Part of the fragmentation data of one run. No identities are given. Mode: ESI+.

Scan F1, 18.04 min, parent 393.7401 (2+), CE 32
86.096	340
95.085	42
125.000	126
163.015	91
184.073	999
185.078	39
259.001	82
262.251	37
264.268	77
307.136	135
308.152	88
309.151	386
310.153	42
327.162	164
337.183	71
384.254	91
384.753	449
385.256	145
450.301	77
476.313	56
478.329	441
479.330	89

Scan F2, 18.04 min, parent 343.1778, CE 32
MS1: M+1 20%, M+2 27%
131.000	156
143.001	96
145.017	67
153.020	83
157.016	85
167.038	102
170.996	241
174.990	265
181.053	107
185.012	369
189.006	482
195.068	81
199.027	225
203.021	300
213.042	118
217.037	82
240.234	68
283.263	999
284.266	414
309.136	174
311.152	437
329.168	134

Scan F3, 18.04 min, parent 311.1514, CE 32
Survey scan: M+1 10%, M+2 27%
73.047	102
131.000	396
140.985	111
143.000	230
145.016	146
153.022	113
156.980	98
157.016	179
167.036	154
170.995	359
174.990	469
181.051	179
185.011	649
189.006	999
195.068	168
199.028	365
203.022	531
213.041	135
217.037	150
225.043	281
309.138	208
311.152	217

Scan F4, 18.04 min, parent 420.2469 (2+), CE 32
86.096	500
95.086	67
125.000	196
155.964	85
163.016	234
174.991	71
184.073	999
185.013	64
186.011	57
189.009	100
190.006	99
336.156	90
338.166	246
362.168	114
476.313	70
478.328	498
479.332	139
502.330	443
503.338	78
504.342	146
505.357	55
526.335	71

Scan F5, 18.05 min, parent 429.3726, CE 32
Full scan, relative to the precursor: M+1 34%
57.070	64
71.086	122
85.101	44
86.096	59
149.096	68
163.112	197
165.091	999
177.090	97
187.110	73
191.107	162
205.122	132
212.945	50
219.138	82
302.833	47
359.031	58

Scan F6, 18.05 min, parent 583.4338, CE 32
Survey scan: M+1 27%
297.121	999

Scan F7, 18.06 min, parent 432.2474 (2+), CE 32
71.073	47
86.096	503
95.085	32
125.000	154
140.984	55
143.000	29
155.962	103
163.016	188
168.971	43
169.976	54
170.996	48
177.021	29
181.026	56
184.073	522
189.007	72
190.003	29
191.001	41
386.165	80
419.256	110
478.329	999
479.335	186
550.322	49

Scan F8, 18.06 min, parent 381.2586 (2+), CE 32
57.070	65
81.069	62
86.096	99
96.463	63
98.932	61
100.112	135
105.033	59
184.074	999
185.075	74
235.025	96
255.999	118
260.133	77
261.635	92
342.046	59
371.752	233
373.784	144
397.271	80
519.574	60

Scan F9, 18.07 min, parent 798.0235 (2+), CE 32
125.000	204
163.015	206
184.073	611
363.984	123
417.239	68
419.253	82
476.313	728
477.316	140
478.329	999
479.331	195
494.214	75
496.233	220
497.233	117
504.343	82
521.262	98
549.483	168
550.328	695
551.334	166
623.505	121
1044.731	65
1116.713	91
1118.723	82

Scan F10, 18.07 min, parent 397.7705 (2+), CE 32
57.070	58
71.085	37
86.096	108
125.000	36
184.074	999
185.076	36
259.002	110
261.635	207
262.136	37
264.270	39
270.640	48
273.998	60
274.994	44
283.037	47
371.745	106
372.250	67
372.752	84
381.258	642
381.758	987
382.259	460
390.763	37
397.772	131

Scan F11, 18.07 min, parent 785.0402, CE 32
60.081	24
71.073	14
86.096	159
87.100	23
104.107	35
125.000	84
184.073	999
185.077	207
186.078	77
259.001	15
264.267	18
463.190	11
478.330	18
521.267	25
522.265	49
523.262	24
550.326	25

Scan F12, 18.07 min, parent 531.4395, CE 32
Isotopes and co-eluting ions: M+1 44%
59.045	32
59.051	19
90.040	18
214.123	20
531.439	999

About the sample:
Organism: Homo sapiens
Instrument: Thermo Q Exactive HF-X Orbitrap
Study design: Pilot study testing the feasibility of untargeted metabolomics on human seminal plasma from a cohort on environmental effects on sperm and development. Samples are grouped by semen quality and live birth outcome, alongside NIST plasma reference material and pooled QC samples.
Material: NIST SRM 1950 blood plasma
Run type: standard
Run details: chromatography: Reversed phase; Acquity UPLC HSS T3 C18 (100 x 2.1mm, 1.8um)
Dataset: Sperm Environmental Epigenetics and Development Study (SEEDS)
